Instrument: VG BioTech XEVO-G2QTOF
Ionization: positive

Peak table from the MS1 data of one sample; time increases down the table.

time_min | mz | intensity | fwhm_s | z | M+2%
3.86 | 633.320 | 1.3e2 | 13 | - | -
3.90 | 640.281 | 5.4e2 | 8 | - | -
3.90 | 1018.464 | 5.0e2 | 8 | - | -
3.90 | 463.161 | 2.6e2 | 13 | - | -
3.90 | 123.080 | 2.4e2 | 19 | - | -
3.90 | 137.058 | 2.3e2 | 11 | - | -
3.92 | 594.283 | 6.4e2 | 14 | 1 | -
3.92 | 591.284 | 3.5e2 | 12 | - | -
3.92 | 589.244 | 3.2e2 | 4 | - | -
3.94 | 626.298 | 6.9e2 | 6 | - | -
3.94 | 406.201 | 4.0e2 | 10 | - | -
3.94 | 552.233 | 1.5e2 | 8 | - | -
3.96 | 417.154 | 4.1e2 | 13 | - | -
3.96 | 265.156 | 2.7e2 | 9 | - | -
3.96 | 501.270 | 2.4e2 | 7 | - | -
3.96 | 145.101 | 1.8e2 | 21 | - | -
3.96 | 604.252 | 1.3e2 | 12 | - | -
3.97 | 237.189 | 4.5e2 | 7 | - | -
3.97 | 549.256 | 4.3e2 | 7 | - | -
3.97 | 237.178 | 3.4e2 | 6 | - | -
3.97 | 251.162 | 2.3e2 | 12 | - | -
4.01 | 569.243 | 6.6e2 | 6 | - | -
4.01 | 435.164 | 4.0e2 | 20 | - | -
4.01 | 173.131 | 3.8e2 | 7 | - | -
4.01 | 167.069 | 3.2e2 | 11 | - | -
4.01 | 475.219 | 2.5e2 | 7 | - | -
4.01 | 505.284 | 2.1e2 | 11 | - | -
4.01 | 151.075 | 2.0e2 | 10 | - | -
4.01 | 519.240 | 1.8e2 | 8 | - | -
4.01 | 413.178 | 1.5e2 | 9 | - | -
4.03 | 471.266 | 2.7e2 | 7 | - | -
4.03 | 285.181 | 2.4e2 | 16 | - | -
4.04 | 219.177 | 5.7e2 | 8 | - | -
4.04 | 441.304 | 4.7e2 | 10 | - | -
4.04 | 453.263 | 4.1e2 | 20 | - | -
4.04 | 219.168 | 3.5e2 | 5 | - | -
4.04 | 540.224 | 2.6e2 | 21 | - | -
4.04 | 501.162 | 2.1e2 | 8 | - | -
4.04 | 265.162 | 1.9e2 | 5 | - | -
4.04 | 107.083 | 1.8e2 | 6 | - | -
